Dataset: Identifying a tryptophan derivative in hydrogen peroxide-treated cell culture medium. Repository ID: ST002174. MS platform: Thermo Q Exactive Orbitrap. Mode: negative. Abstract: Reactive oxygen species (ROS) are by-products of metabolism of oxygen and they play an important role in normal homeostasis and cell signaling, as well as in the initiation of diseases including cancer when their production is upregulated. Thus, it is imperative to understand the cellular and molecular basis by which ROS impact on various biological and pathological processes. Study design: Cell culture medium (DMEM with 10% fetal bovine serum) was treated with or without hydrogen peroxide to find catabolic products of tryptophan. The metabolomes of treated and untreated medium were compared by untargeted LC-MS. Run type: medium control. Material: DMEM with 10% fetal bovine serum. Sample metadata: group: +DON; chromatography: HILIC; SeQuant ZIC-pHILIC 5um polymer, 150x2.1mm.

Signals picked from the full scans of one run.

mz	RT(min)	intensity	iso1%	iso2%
201.0969	4.30	2.8e4	-	-
145.0591	4.30	2.6e4	-	-
254.1046	4.30	2.5e4	-	-
217.0724	4.30	2.5e4	-	-
203.0763	4.30	2.4e4	-	-
221.1039	4.30	2.4e4	-	-
113.0597	4.30	2.4e4	-	-
162.9811	4.30	2.3e4	-	-
233.9844	4.30	2.3e4	-	-
190.0616	4.30	2.3e4	-	-
206.1042	4.30	2.2e4	-	-
232.1202	4.30	2.2e4	-	-
293.1272	4.30	2.2e4	-	-
134.0462	4.33	1.4e5	-	-
172.0396	4.33	1.0e5	-	-
212.8343	4.33	4.2e4	-	-
194.8680	4.33	2.9e4	-	-
205.8666	4.33	2.7e4	-	-
98.9480	4.35	8.3e4	-	-
158.0814	4.35	3.9e4	-	-
106.0595	4.37	2.3e5	-	-
122.0363	4.37	2.8e4	-	-
91.0387	4.42	2.8e4	-	-
133.9907	4.44	6.0e4	-	-
127.8963	4.44	3.7e4	-	-
164.0378	4.44	3.3e4	-	-
215.1047	4.46	3.9e4	-	-
293.1761	4.46	3.4e4	-	-
106.0200	4.48	2.6e5	-	-
144.0446	4.48	1.2e5	-	-
107.0150	4.48	9.7e4	-	-
96.0318	4.48	3.0e4	-	-
126.0550	4.48	2.9e4	-	-
99.0441	4.48	2.8e4	-	-
201.0969	4.48	2.7e4	-	-
133.0860	4.48	2.6e4	-	-
94.9627	4.50	3.5e4	-	-
162.9021	4.54	1.9e5	-	-
164.8992	4.54	1.1e5	-	-
358.8810	4.59	2.2e4	-	-
